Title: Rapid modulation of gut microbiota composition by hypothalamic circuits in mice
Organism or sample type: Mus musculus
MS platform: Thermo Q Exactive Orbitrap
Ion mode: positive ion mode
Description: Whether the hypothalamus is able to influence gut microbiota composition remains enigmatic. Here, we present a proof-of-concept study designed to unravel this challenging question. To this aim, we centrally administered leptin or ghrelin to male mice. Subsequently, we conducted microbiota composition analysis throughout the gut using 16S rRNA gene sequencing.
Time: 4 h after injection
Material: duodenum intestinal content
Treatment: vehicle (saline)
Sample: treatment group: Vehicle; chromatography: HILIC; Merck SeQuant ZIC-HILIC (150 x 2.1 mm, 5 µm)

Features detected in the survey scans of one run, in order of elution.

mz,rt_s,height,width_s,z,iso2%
102.0661,471,8.7e5,33,-,-
435.2596,471,8.4e5,13,1,-
395.2899,471,6.1e5,10,-,-
267.1336,471,5.7e5,13,-,-
128.0818,471,4.8e5,13,-,-
83.0810,471,4.7e5,49,-,-
67.0418,471,4.7e5,69,-,-
459.2623,471,2.6e5,13,-,-
476.2764,471,2.5e5,13,-,-
160.1082,471,2.3e5,16,-,-
459.3168,471,2.3e5,19,-,-
374.2530,471,2.0e5,16,-,-
76.0393,471,1.9e5,62,-,-
500.3438,471,1.8e5,13,-,-
211.1441,471,1.7e5,16,-,-
122.0269,471,1.4e5,52,-,-
388.2532,471,1.2e5,36,-,-
408.3102,471,1.2e5,46,-,-
69.0448,471,1.1e5,49,-,-
127.0865,471,1.1e5,69,-,-
113.0708,471,1.0e5,52,-,-
124.1001,471,9.6e4,62,-,-
82.0526,471,8.7e4,78,-,-
108.0574,471,8.7e4,68,-,-
300.2011,471,8.0e4,68,-,-
83.0692,471,7.2e4,42,-,-
432.2797,471,7.2e4,55,-,-
306.2787,471,7.1e4,75,-,-
377.3241,471,6.8e4,16,-,-
115.0631,471,6.5e4,42,-,-
126.0661,471,6.3e4,62,-,-
92.0368,471,5.4e4,46,-,-
343.2950,474,1.7e6,13,1,-
468.3445,474,1.2e6,10,-,-
118.0861,474,1.2e6,39,-,-
110.0200,474,1.1e6,59,-,-
449.2754,474,6.4e5,10,-,-
138.0912,474,5.2e5,13,-,-
64.0159,474,3.0e5,56,-,-
105.0423,474,2.8e5,36,-,-
290.1957,474,1.9e5,13,-,-
109.0760,474,1.6e5,16,-,-
106.0525,474,1.0e5,26,-,-
110.5217,474,9.3e4,16,-,-
143.0816,474,8.7e4,52,-,-
74.0964,477,1.7e6,16,-,-
401.2753,477,1.4e6,16,1,-
182.9850,477,1.1e6,42,-,-
316.1750,477,8.9e5,10,-,-
88.0756,477,8.1e5,55,-,-
206.0446,477,7.2e5,13,-,-
124.0757,477,5.4e5,16,-,-
141.1134,477,5.0e5,36,-,-
88.0392,477,4.2e5,59,-,-
122.0963,477,4.2e5,46,-,-
433.2466,477,3.5e5,16,-,-
120.0807,477,3.3e5,19,-,-
360.1944,477,1.7e5,19,-,-
79.9898,477,1.7e5,46,-,-
102.1277,477,1.6e5,26,-,-
425.2753,477,1.5e5,13,-,-
194.1174,477,1.4e5,16,-,-
115.0865,477,1.3e5,59,-,-
197.0007,477,1.2e5,42,-,-
184.9854,477,1.1e5,39,-,-
197.1283,477,8.5e4,13,-,-
761.5859,477,8.1e4,13,-,-
83.0704,477,7.6e4,16,-,-
89.5066,477,7.5e4,75,-,-
124.0869,477,7.4e4,13,-,-
180.9896,477,7.2e4,13,-,-
359.1444,477,6.6e4,13,-,-
170.0922,477,6.5e4,13,-,-
159.1241,477,6.2e4,13,-,-
120.1018,477,5.9e4,55,-,-
134.0811,477,5.2e4,13,-,-
162.0761,477,4.9e4,16,-,-
146.1175,481,1.2e6,13,-,-
512.3438,481,8.5e5,13,-,-
96.0637,481,4.5e5,85,-,-
334.1789,481,4.4e5,10,-,-
695.3773,481,3.4e5,10,-,-
445.3016,481,3.3e5,16,1,-
356.3516,481,2.5e5,88,-,-
174.1274,481,1.4e5,62,-,-
487.3119,481,1.4e5,17,-,-
344.2273,481,8.1e4,65,-,-
147.9837,481,5.4e4,55,-,-
150.0773,481,5.3e4,13,-,-
155.1177,481,4.5e4,13,-,-
792.5879,484,3.1e5,13,-,-
83.0665,484,1.3e5,49,-,-
224.0115,484,1.3e5,52,-,-
472.3127,484,1.1e5,26,-,-
154.9900,484,7.8e4,13,-,-
346.2331,487,8.1e5,13,1,-
804.5530,487,8.1e5,10,-,-
413.2752,487,5.9e5,13,-,-
794.6039,487,5.0e5,13,1,-
90.2888,487,9.7e4,13,-,-
387.2595,491,7.5e5,13,-,-
768.5529,491,5.1e5,13,-,-
350.2069,491,4.4e5,20,-,-
431.2858,491,2.0e5,20,-,-
140.0812,491,8.8e4,23,-,-
768.5885,494,9.5e5,13,1,16
217.1544,494,8.9e5,10,-,-
76.0757,494,7.1e5,13,-,-
263.1385,494,5.1e5,13,-,-
770.5663,494,5.1e5,13,-,-
184.0647,494,1.2e5,20,-,-
399.2595,497,9.6e5,13,-,-
800.6149,497,4.3e5,16,-,-
526.3140,497,3.2e5,26,-,-
184.0724,497,1.6e5,20,-,-
815.6309,497,1.2e5,13,-,-
166.0789,500,1.4e6,16,-,-
772.5836,500,1.2e6,16,1,-
84.2827,500,1.1e6,16,-,-
144.0807,500,9.9e5,13,-,-
744.5530,500,4.0e5,19,-,-
374.2281,500,3.8e5,26,-,-
732.5532,504,5.4e5,16,-,-
889.6990,504,5.4e5,13,1,-
182.0301,507,1.5e6,13,-,-
104.1005,507,1.2e6,19,-,-
104.0945,507,9.3e5,16,-,-
336.1910,507,8.4e5,13,-,-
215.1387,507,7.9e5,19,-,-
307.2221,507,6.7e5,13,-,-
104.1212,507,5.8e5,10,-,-
61.0843,507,2.1e5,23,-,-
139.1177,510,1.5e6,16,-,-
144.9820,510,1.4e6,26,-,-
429.2701,510,1.2e6,16,1,-
326.2070,510,6.6e5,22,-,-
290.1594,510,4.7e5,16,-,-
530.2966,510,3.4e5,13,-,-
477.2349,510,1.6e5,23,-,-
174.1124,510,1.6e5,16,-,-
86.0933,510,1.5e5,22,-,-
61.0398,513,1.7e6,32,-,-
263.1384,513,1.4e6,13,1,-
359.2281,513,1.4e6,29,-,-
139.1131,513,1.0e6,13,-,-
138.1218,513,9.4e5,10,-,-
385.2439,513,7.0e5,16,-,-
139.1244,513,6.9e5,19,-,-
76.0757,513,6.9e5,16,-,-
240.1086,513,6.7e5,10,-,-
810.5995,513,6.4e5,13,1,-
146.9803,513,6.0e5,26,-,-
263.1962,513,5.5e5,13,-,-
75.0310,513,5.1e5,13,-,-
417.2703,513,5.0e5,16,-,-
92.0018,513,4.8e5,26,-,-
500.3072,513,4.7e5,19,-,-
417.2338,513,4.6e5,10,-,-
85.0282,513,4.5e5,10,-,-
360.2120,517,5.4e5,23,-,-
144.1019,517,2.5e5,29,-,-
458.2969,517,2.4e5,26,-,-
76.0393,517,1.9e5,52,-,-
813.6833,520,1.5e6,10,1,16
74.0964,520,1.2e6,13,-,-
811.6679,520,8.8e5,10,-,-
360.1910,520,6.7e5,16,-,-
182.9850,520,6.2e5,32,-,-
141.1134,520,4.7e5,16,-,-
147.1146,520,4.3e5,16,-,-
88.0757,520,4.1e5,29,-,-
112.0505,520,3.8e5,13,-,-
122.0964,520,2.8e5,87,-,-
142.1227,520,2.8e5,29,-,-
88.0392,520,2.6e5,13,-,-
86.0599,520,1.8e5,29,-,-
101.0710,520,8.4e4,45,-,-
389.2388,523,1.7e6,10,-,-
231.1699,523,1.6e6,10,-,-
100.0756,523,1.6e6,42,-,-
295.1648,523,1.2e6,19,-,-
312.1911,523,1.1e6,10,1,-
300.1912,523,9.2e5,16,-,-
433.2475,523,8.5e5,10,-,-
150.0773,523,7.7e5,10,-,-
407.2285,523,6.2e5,10,-,-
759.6349,523,6.1e5,10,-,-
126.0661,523,5.5e5,19,-,-
302.1495,523,4.7e5,13,-,-
148.1215,523,4.4e5,13,-,-
569.3650,523,3.9e5,10,-,-
235.1106,523,3.9e5,16,-,-
785.6517,523,3.4e5,13,-,-
504.2814,523,2.5e5,13,-,-
515.3177,523,2.5e5,29,-,-
87.0439,523,2.4e5,16,-,-
200.1644,523,2.0e5,26,-,-
787.6640,523,2.0e5,16,-,-
371.2283,523,1.7e5,36,-,-
364.1878,523,1.7e5,19,-,-
115.0747,523,1.5e5,16,-,-
531.3097,523,1.0e5,19,-,-
174.1275,523,1.0e5,23,-,-
85.0670,523,9.7e4,81,-,-
85.0841,523,7.6e4,49,-,-
318.2017,526,1.7e6,10,-,-
345.2126,526,1.6e6,13,-,-
139.1139,526,1.1e6,19,-,-
717.5892,526,7.5e5,10,-,-
442.2654,526,6.4e5,26,-,-
141.1233,526,5.4e5,22,-,-
415.2542,526,5.3e5,16,-,-
132.1178,526,5.2e5,22,-,-
445.2653,526,3.0e5,19,-,-
360.2313,526,2.0e5,19,-,-
184.0645,526,1.7e5,16,-,-
150.0583,526,1.5e5,26,-,-
224.0114,526,1.0e5,23,-,-
721.5840,530,9.7e5,16,-,-
350.1737,530,2.8e5,19,-,-
146.1250,530,2.7e5,16,-,-
431.2495,530,2.5e5,19,-,-
330.2017,530,2.5e5,13,-,-
115.0865,530,1.3e5,26,-,-
490.2665,530,1.3e5,19,-,-
74.0964,533,8.3e5,39,-,-
560.3076,533,6.0e5,19,1,-
391.2003,533,4.6e5,13,-,-
72.0808,533,3.6e5,13,-,-
456.2807,533,2.8e5,13,-,-
246.1331,533,2.3e5,16,-,-
474.2917,533,1.8e5,13,-,-
112.0756,533,1.7e5,23,-,-
69.0448,533,1.3e5,19,-,-
157.0972,533,8.0e4,36,-,-
81.0643,533,6.7e4,77,-,-
61.0399,536,1.5e6,36,-,-
274.1756,536,1.0e6,29,1,-
120.1018,536,7.3e5,13,-,-
184.0721,536,6.9e5,19,-,-
417.2339,536,6.1e5,13,-,-
346.1967,536,4.5e5,13,-,-
352.1863,536,3.6e5,16,-,-
186.1123,536,2.4e5,16,-,-
359.1031,536,1.6e5,13,-,-
182.0481,536,1.6e5,19,-,-
114.0549,536,1.2e5,32,-,-
104.1153,536,1.0e5,23,-,-
213.9827,536,8.9e4,61,-,-
60.0640,539,1.4e6,10,-,-
134.1174,539,7.0e5,10,-,-
223.1075,539,5.9e5,13,-,-
433.2653,539,5.1e5,16,-,-
176.1280,539,5.0e5,10,-,-
171.1490,539,4.2e5,13,-,-
366.2017,539,4.2e5,10,-,-
377.1847,539,2.2e5,16,-,-
401.2390,539,1.7e5,32,-,-
166.0804,539,8.4e4,32,-,-
83.0510,539,4.5e4,36,-,-
133.1056,542,1.3e6,19,-,-
131.0814,542,2.2e5,16,-,-
510.3548,546,1.5e6,10,-,-
229.1543,546,1.4e6,13,-,-
267.1335,546,8.9e5,13,-,-
154.0973,546,5.8e5,10,-,-
486.2912,546,2.7e5,16,-,-
113.0709,546,1.6e5,16,-,-
155.0686,549,1.7e6,13,-,-
104.0528,549,1.1e6,13,-,-
630.3080,549,9.3e5,13,-,-
151.0579,549,9.0e5,13,-,-
172.0966,549,8.8e5,13,-,-
64.0159,549,6.5e5,13,-,-
147.0764,549,5.9e5,16,-,-
102.0549,549,5.2e5,16,-,-
286.1757,549,4.2e5,16,-,-
331.1968,549,4.0e5,10,-,-
83.0406,549,3.1e5,29,-,-
219.1336,549,2.1e5,19,-,-
130.0498,549,1.9e5,45,-,-
559.3071,549,1.3e5,23,-,-
143.0814,549,1.1e5,23,-,-
408.3101,549,8.9e4,81,-,-
168.0765,549,8.5e4,36,-,-
141.1022,549,8.3e4,23,-,-
489.2721,549,5.2e4,26,-,-
114.0913,552,1.1e6,29,-,-
145.1335,552,5.1e5,10,-,-
226.1182,552,2.1e5,19,-,-
502.2869,552,1.7e5,26,-,-
120.1368,552,1.6e5,13,-,-
444.2807,552,1.4e5,13,-,-
599.3389,552,1.2e5,13,-,-
532.2962,552,9.0e4,13,-,-
83.0686,552,4.8e4,32,-,-
161.0919,555,7.2e5,10,-,-
124.1000,555,5.7e5,16,-,-
144.0654,555,4.4e5,10,-,-
281.1492,555,3.7e5,10,-,-
357.2128,555,3.5e5,48,-,-
297.1440,555,3.4e5,19,1,-
430.2652,555,2.4e5,26,-,-
352.1862,555,2.3e5,10,-,-
707.0749,555,1.8e5,16,-,-
82.0526,555,1.1e5,81,-,-
194.0481,555,8.2e4,16,-,-
717.3348,555,7.8e4,16,-,-
421.2103,555,6.1e4,32,-,-
318.2017,559,6.1e5,16,-,-
60.0810,559,4.0e5,77,-,-
88.0635,559,3.7e5,16,-,-
71.0371,559,2.4e5,19,-,-
243.1335,559,2.1e5,13,-,-
73.0342,559,9.5e4,16,-,-
184.9330,559,8.4e4,19,-,-
93.0448,559,6.4e4,71,-,-
140.0704,559,4.0e4,19,-,-
329.1272,562,1.8e5,10,-,-
336.1580,562,1.5e5,29,-,-
90.0606,562,1.3e5,16,-,-
116.0818,562,1.0e5,52,-,-
174.1277,562,6.3e4,42,-,-
179.0637,562,6.0e4,45,-,-
306.2787,562,5.1e4,16,-,-
86.0235,562,4.7e4,22,-,-
713.0665,565,1.4e6,16,-,-
177.0433,565,1.3e6,23,-,-
179.0403,565,1.3e6,23,-,-
711.0693,565,1.2e6,19,1,-
167.0484,565,6.6e5,10,-,-
717.0605,565,5.9e5,16,-,-
181.0375,565,4.4e5,19,-,-
147.0764,565,3.4e5,13,-,-
336.0525,565,2.8e5,16,-,-
342.0438,565,2.0e5,13,-,-
283.0495,565,1.7e5,19,-,-
287.0436,565,1.6e5,16,-,-
105.0901,565,1.5e5,16,-,-
108.0574,565,1.4e5,64,-,-
440.3365,565,1.1e5,39,-,-
124.0403,565,8.9e4,16,-,-
501.3031,565,8.8e4,22,-,-
552.0600,565,8.6e4,13,-,-
107.0871,565,6.5e4,16,-,-
375.2233,568,1.4e6,13,1,-
372.3102,568,5.6e4,36,-,-
442.2655,568,4.4e4,19,-,-
334.1855,572,1.2e6,13,1,-
202.1185,572,5.3e5,48,-,-
614.3501,572,4.2e5,13,-,-
272.1335,572,3.0e5,10,-,-
461.2597,572,1.8e5,22,-,-
346.1965,572,1.5e5,16,-,-
128.0817,572,1.5e5,29,-,-
174.1125,572,1.4e5,29,-,-
186.1124,572,1.1e5,26,-,-
142.1105,572,9.9e4,19,-,-
190.1202,572,6.4e4,13,-,-
456.2811,575,5.1e5,13,1,-
215.1388,575,3.9e5,22,-,-
397.2438,575,3.1e5,13,-,-
543.3132,575,2.7e5,13,-,-
117.1024,575,2.7e5,16,-,-
330.2017,575,2.1e5,19,-,-
477.2810,575,1.2e5,19,-,-
391.1980,575,1.2e5,26,-,-
318.1473,575,1.1e5,13,-,-
294.1539,575,8.6e4,19,-,-
349.1533,575,8.4e4,22,-,-
172.9563,575,7.6e4,61,-,-
358.2160,575,5.8e4,38,-,-
123.1027,578,7.3e5,10,-,-
159.1126,578,5.6e5,10,-,-
403.2182,578,5.0e5,13,-,-
416.2497,578,4.1e5,22,-,-
786.6005,578,4.1e5,22,1,-
136.0426,578,3.5e5,13,-,-
423.2594,578,2.7e5,26,-,-
446.2603,578,2.6e5,22,1,-
363.1687,578,1.6e5,29,-,-
423.2228,578,1.4e5,13,-,-
125.1065,578,1.3e5,22,-,-
110.0544,578,9.3e4,45,-,-
184.9853,578,9.2e4,26,-,-
155.0814,578,9.0e4,26,-,-
142.0862,578,8.7e4,22,-,-
499.2874,578,8.0e4,13,-,-
514.2857,578,7.5e4,16,-,-
97.0396,578,6.3e4,48,-,-
96.0443,578,5.9e4,42,-,-
387.2232,581,7.3e5,19,1,-
758.5687,581,6.6e5,22,1,20
247.1285,581,6.6e5,19,-,-
83.0628,581,5.6e5,77,1,-
217.1545,581,3.9e5,32,-,-
431.2496,581,3.5e5,16,-,-
447.2442,581,3.2e5,26,-,-
318.1656,581,2.9e5,13,-,-
286.1756,581,2.9e5,26,1,-
